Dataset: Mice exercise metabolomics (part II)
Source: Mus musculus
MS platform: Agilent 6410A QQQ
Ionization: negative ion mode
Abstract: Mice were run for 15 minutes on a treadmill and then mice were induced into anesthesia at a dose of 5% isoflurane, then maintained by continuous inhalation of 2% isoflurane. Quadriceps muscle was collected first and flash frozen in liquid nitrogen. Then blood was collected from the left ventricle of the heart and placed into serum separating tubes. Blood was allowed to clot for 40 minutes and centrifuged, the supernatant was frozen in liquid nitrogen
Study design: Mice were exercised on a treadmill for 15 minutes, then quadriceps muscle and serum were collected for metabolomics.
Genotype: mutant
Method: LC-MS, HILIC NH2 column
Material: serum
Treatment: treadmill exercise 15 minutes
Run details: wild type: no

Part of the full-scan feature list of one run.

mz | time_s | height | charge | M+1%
365.895 | 1256 | 7.8e2 | - | -
287.915 | 1257 | 2.5e3 | - | -
337.899 | 1257 | 1.3e3 | - | -
259.924 | 1257 | 1.1e3 | - | -
290.907 | 1257 | 8.9e2 | - | -
116.964 | 1257 | 7.9e2 | - | -
366.890 | 1258 | 1.6e3 | - | -
219.848 | 1258 | 1.4e3 | - | -
274.881 | 1258 | 9.0e2 | - | -
209.936 | 1259 | 2.0e3 | - | -
196.907 | 1259 | 1.4e3 | - | -
283.270 | 1260 | 1.4e3 | - | -
234.924 | 1261 | 3.3e3 | - | -
364.892 | 1261 | 2.9e3 | - | -
332.917 | 1261 | 1.0e3 | - | -
442.867 | 1261 | 8.2e2 | - | -
503.277 | 1263 | 1.2e3 | - | -
250.983 | 1265 | 8.6e2 | - | -
136.941 | 1267 | 2.7e3 | - | -
199.808 | 1267 | 1.2e3 | - | -
293.894 | 1267 | 8.4e2 | - | -
314.911 | 1268 | 1.2e3 | - | -
299.825 | 1269 | 8.9e2 | - | -
274.885 | 1269 | 8.0e2 | - | -
255.236 | 1270 | 2.8e3 | - | -
162.842 | 1270 | 1.7e3 | - | -
194.913 | 1270 | 1.4e3 | - | -
261.062 | 1271 | 8.9e2 | - | -
312.909 | 1272 | 3.0e3 | - | -
292.895 | 1273 | 2.8e3 | - | -
314.908 | 1273 | 1.4e3 | - | -
259.927 | 1273 | 1.1e3 | - | -
198.958 | 1273 | 1.0e3 | - | -
143.111 | 1273 | 8.4e2 | - | -
247.045 | 1274 | 3.5e3 | - | -
283.267 | 1274 | 1.5e3 | - | -
503.280 | 1274 | 1.1e3 | - | -
325.025 | 1275 | 9.8e2 | - | -
335.909 | 1275 | 9.7e2 | - | -
332.917 | 1275 | 9.5e2 | - | -
